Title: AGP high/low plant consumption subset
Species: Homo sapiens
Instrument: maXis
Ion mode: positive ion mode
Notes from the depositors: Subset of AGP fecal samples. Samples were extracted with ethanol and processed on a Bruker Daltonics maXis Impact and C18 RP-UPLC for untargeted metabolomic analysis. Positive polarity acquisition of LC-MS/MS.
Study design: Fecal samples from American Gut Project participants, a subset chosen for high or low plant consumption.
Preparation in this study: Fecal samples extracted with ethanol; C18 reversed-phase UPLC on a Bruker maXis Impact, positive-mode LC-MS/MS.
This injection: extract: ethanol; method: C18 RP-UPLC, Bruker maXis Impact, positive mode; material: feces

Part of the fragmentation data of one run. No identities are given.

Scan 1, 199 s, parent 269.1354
269.1345/999; 267.1625/53; 259.0074/32; 251.1972/49; 239.1226/41; 221.9992/55; 191.9543/34; 189.9972/47; 169.9370/29; 168.1047/38; 150.1026/44; 144.9806/43; 134.1020/35; 116.0669/61; 93.0700/43

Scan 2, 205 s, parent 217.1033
217.1033/999; 215.1186/29; 206.1169/76; 193.0962/130; 191.1314/46; 184.0920/60; 151.9357/23; 106.9438/50; 105.0356/36

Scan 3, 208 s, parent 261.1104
259.1148/649; 233.0303/699; 219.9589/774; 204.1409/799; 200.9195/899; 199.0646/375; 193.1726/624; 191.0508/500; 174.9911/749; 113.9631/899; 113.0593/774; 84.9595/799; 84.0789/999

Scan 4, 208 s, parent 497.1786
497.1783/999; 494.7807/20; 494.2467/23; 493.8990/16; 487.8876/26; 482.7033/20; 476.1252/22; 448.2121/19; 438.1835/18; 391.1574/25; 382.1055/21; 381.0920/64; 374.2083/27; 363.1012/16; 265.1809/24; 262.8869/17; 234.9422/19; 233.0755/130; 215.1414/22; 171.1369/20; 154.9436/23; 149.0957/17; 142.0941/25; 139.0359/17; 108.0168/22; 101.0604/22; 97.1023/16; 95.0865/19

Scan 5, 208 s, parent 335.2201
335.2171/999; 333.2091/113; 333.1663/216; 333.1177/106; 332.0789/73; 319.2520/56; 316.2147/86; 312.9195/50; 291.0345/103; 290.9590/136; 280.1879/73; 227.2010/329; 210.1110/116; 186.0621/90; 181.1791/133; 175.0624/86; 167.1016/100; 145.0481/103; 143.0339/100; 109.0995/103

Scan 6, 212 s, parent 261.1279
261.1299/999; 237.1013/147; 220.0670/125; 212.8924/75; 180.9312/66; 150.0581/110

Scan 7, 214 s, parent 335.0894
335.0856/999; 333.2297/167; 331.9289/64; 317.8338/72; 271.2033/115; 261.8442/135; 259.1376/147; 259.0980/119; 250.1533/147; 227.1963/131; 225.1308/127; 217.1599/92; 203.0979/159; 147.0801/143; 143.1041/131; 136.0535/314; 133.1055/115; 124.1157/99; 123.0825/163; 106.0365/92; 96.0968/215; 95.0108/135

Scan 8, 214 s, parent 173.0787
173.0801/999; 164.0909/100; 155.9744/75; 154.0864/97; 147.0693/144; 144.9783/113; 141.9604/41; 132.0025/147; 131.9274/88; 119.9482/113; 110.9774/110; 102.9455/100; 85.9422/97

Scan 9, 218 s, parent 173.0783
173.0794/999; 122.0189/125; 104.0095/66; 102.9411/48; 102.0940/199; 88.0102/170; 83.0501/122

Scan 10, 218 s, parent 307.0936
307.0924/999; 305.2234/142; 305.1535/333; 291.1924/28; 289.0844/52; 273.1916/98; 266.0348/90; 258.8782/83; 256.1817/83; 245.1029/83; 225.0654/46; 194.1452/85; 193.0879/83; 155.1215/72; 135.1138/85; 119.0833/83; 117.9574/77; 115.0646/77; 97.0444/129; 95.0870/83

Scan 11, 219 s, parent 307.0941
307.0921/999; 305.2288/96; 305.1649/262; 305.1278/83; 263.8916/133; 262.0894/86; 261.9716/66; 230.0977/86; 219.1767/93; 202.8897/56; 198.0876/73; 191.0576/96; 176.0680/100; 174.8989/113; 145.0154/50; 137.0622/123; 107.0418/143; 97.0666/83; 93.0684/120

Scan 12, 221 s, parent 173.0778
173.0778/999; 155.9655/171; 150.0078/118; 132.0032/289; 131.9268/123
